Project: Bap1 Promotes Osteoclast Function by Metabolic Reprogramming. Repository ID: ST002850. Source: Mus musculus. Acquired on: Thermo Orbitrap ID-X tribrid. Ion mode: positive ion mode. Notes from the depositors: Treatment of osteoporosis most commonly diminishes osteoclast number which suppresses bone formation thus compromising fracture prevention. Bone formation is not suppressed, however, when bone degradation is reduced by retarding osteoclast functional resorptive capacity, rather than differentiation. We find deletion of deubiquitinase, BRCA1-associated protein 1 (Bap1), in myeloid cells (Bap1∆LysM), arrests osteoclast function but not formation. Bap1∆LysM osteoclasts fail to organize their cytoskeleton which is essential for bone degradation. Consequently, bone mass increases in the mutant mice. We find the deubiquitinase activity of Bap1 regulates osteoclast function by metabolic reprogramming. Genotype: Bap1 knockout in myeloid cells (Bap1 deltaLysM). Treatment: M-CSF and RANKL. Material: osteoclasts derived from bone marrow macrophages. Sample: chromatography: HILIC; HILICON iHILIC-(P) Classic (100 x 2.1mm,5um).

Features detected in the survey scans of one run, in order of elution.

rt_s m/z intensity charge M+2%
117 255.074 1.6e4 - -
117 168.077 1.6e4 - -
117 338.342 1.6e4 - -
117 169.061 1.2e4 - -
117 632.416 1.2e4 - -
117 139.050 1.2e4 - -
117 276.232 1.1e4 - -
117 392.264 9.2e3 - -
117 171.102 8.4e3 - -
117 171.149 8.2e3 - -
119 136.062 1.3e5 - -
119 258.145 7.2e4 - -
119 298.347 6.8e4 1 -
119 352.124 3.9e4 - -
119 260.186 3.8e4 - -
119 130.050 3.2e4 - -
119 561.267 2.1e4 1 -
119 236.059 2.0e4 - -
119 337.151 1.6e4 - -
119 730.167 1.5e4 - -
119 769.557 1.3e4 - -
119 210.087 1.1e4 - -
119 245.150 9.8e3 - -
119 213.113 9.1e3 - -
119 139.123 7.2e3 - -
120 312.363 2.8e4 - -
120 99.044 1.8e4 - -
120 206.102 1.5e4 - -
120 414.333 1.4e4 - -
120 140.082 1.4e4 - -
120 359.104 1.2e4 - -
120 348.202 1.2e4 - -
120 276.196 1.2e4 - -
120 258.222 1.1e4 - -
120 153.066 1.1e4 - -
120 199.181 9.7e3 - -
120 154.061 9.6e3 - -
120 237.123 9.4e3 - -
120 193.134 8.2e3 - -
120 127.075 6.9e3 - -
122 325.053 8.4e4 - -
122 148.060 4.5e4 - -
122 334.113 3.5e4 - -
122 232.129 1.6e4 - -
122 126.066 1.5e4 - -
122 75.055 1.4e4 - -
122 242.114 1.4e4 - -
122 248.170 1.2e4 - -
122 687.215 1.2e4 - -
122 98.060 1.1e4 - -
122 195.138 1.1e4 - -
122 302.171 1.1e4 - -
122 283.154 9.5e3 - -
122 87.055 7.6e3 - -
122 260.149 6.9e3 - -
122 294.191 6.1e3 - -
122 162.022 6.1e3 - -
124 105.045 7.5e4 - -
124 104.107 4.2e4 - -
124 316.103 1.7e4 - -
124 135.067 1.3e4 - -
124 212.103 1.2e4 - -
124 511.287 1.1e4 - -
126 123.067 1.4e4 - -
126 87.092 8.6e3 - -
128 270.315 1.4e5 1 -
128 202.180 1.4e5 1 -
128 225.098 1.9e4 - -
128 225.135 1.6e4 - -
128 326.056 1.3e4 - -
128 165.102 9.8e3 - -
128 471.256 9.5e3 - -
128 227.128 9.3e3 - -
128 404.264 9.3e3 - -
128 398.238 8.2e3 - -
128 251.164 6.9e3 - -
128 360.238 6.3e3 - -
128 214.253 5.3e3 - -
129 98.072 1.5e5 - -
129 74.097 1.3e5 - -
129 127.073 4.1e4 - -
129 464.206 2.8e4 - -
129 272.186 2.7e4 - -
129 196.133 2.1e4 - -
129 92.039 1.1e4 - -
129 395.400 7.5e3 - -
131 123.055 1.4e5 - -
131 244.263 1.2e5 1 -
131 86.096 7.0e4 - -
131 284.331 5.2e4 1 -
131 158.081 2.5e4 - -
131 217.118 1.7e4 - -
131 100.112 1.7e4 - -
131 308.091 1.4e4 - -
131 136.076 1.4e4 - -
131 333.177 1.4e4 - -
131 112.087 1.4e4 - -
131 88.076 1.3e4 - -
131 262.111 1.2e4 - -
131 209.154 6.7e3 - -
